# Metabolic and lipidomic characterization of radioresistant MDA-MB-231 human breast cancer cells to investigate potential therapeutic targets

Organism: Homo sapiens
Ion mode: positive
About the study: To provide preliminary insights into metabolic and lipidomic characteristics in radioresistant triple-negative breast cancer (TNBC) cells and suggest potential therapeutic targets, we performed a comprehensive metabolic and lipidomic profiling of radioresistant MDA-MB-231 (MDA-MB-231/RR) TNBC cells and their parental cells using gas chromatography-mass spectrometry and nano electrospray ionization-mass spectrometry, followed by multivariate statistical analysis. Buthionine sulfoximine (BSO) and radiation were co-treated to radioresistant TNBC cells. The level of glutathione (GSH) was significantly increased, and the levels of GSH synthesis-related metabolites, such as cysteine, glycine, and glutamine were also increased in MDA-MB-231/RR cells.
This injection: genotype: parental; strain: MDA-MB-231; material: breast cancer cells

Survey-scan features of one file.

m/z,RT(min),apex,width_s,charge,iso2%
611.3,0.07,2.3e4,1,-,-
576.2,0.07,2.0e4,9,-,-
582.9,0.07,1.4e4,2,-,-
821.6,0.07,1.5e4,5,-,-
777.6,0.07,1.6e4,2,-,-
831.1,0.07,1.5e4,2,-,-
537.2,0.07,1.8e4,5,-,-
782.7,0.07,1.7e4,0,-,-
896.9,0.07,1.7e4,4,-,-
622.8,0.07,1.6e4,5,-,-
504.6,0.07,1.6e4,6,-,-
836.3,0.07,1.6e4,2,1,-
778.4,0.07,1.5e4,5,1,-
590.9,0.07,2.0e4,8,-,-
775.3,0.07,2.0e4,3,-,-
734.8,0.07,1.9e4,1,-,-
703.3,0.07,1.8e4,5,-,-
797.1,0.07,1.6e4,3,-,-
676.2,0.07,1.6e4,5,-,-
777.1,0.07,1.6e4,2,-,-
748.1,0.07,1.5e4,3,-,-
750.3,0.07,1.5e4,1,-,-
657.2,0.07,1.5e4,4,1,-
691.2,0.07,1.5e4,1,-,-
704.7,0.07,1.4e4,1,-,-
593.6,0.08,2.1e4,12,-,-
615.2,0.08,2.0e4,3,-,-
577.9,0.08,1.8e4,2,-,-
754.5,0.08,1.7e4,2,-,-
677.0,0.08,1.5e4,6,-,-
609.7,0.08,2.1e4,2,-,-
608.2,0.08,2.0e4,4,-,-
812.0,0.08,1.7e4,14,-,-
706.7,0.08,2.0e4,3,1,-
680.1,0.08,1.4e4,4,-,-
578.1,0.08,2.4e4,6,-,-
983.0,0.08,1.8e4,2,-,-
1015.4,0.08,1.7e4,1,-,-
718.5,0.09,2.9e4,5,-,-
815.7,0.09,2.4e4,3,-,-
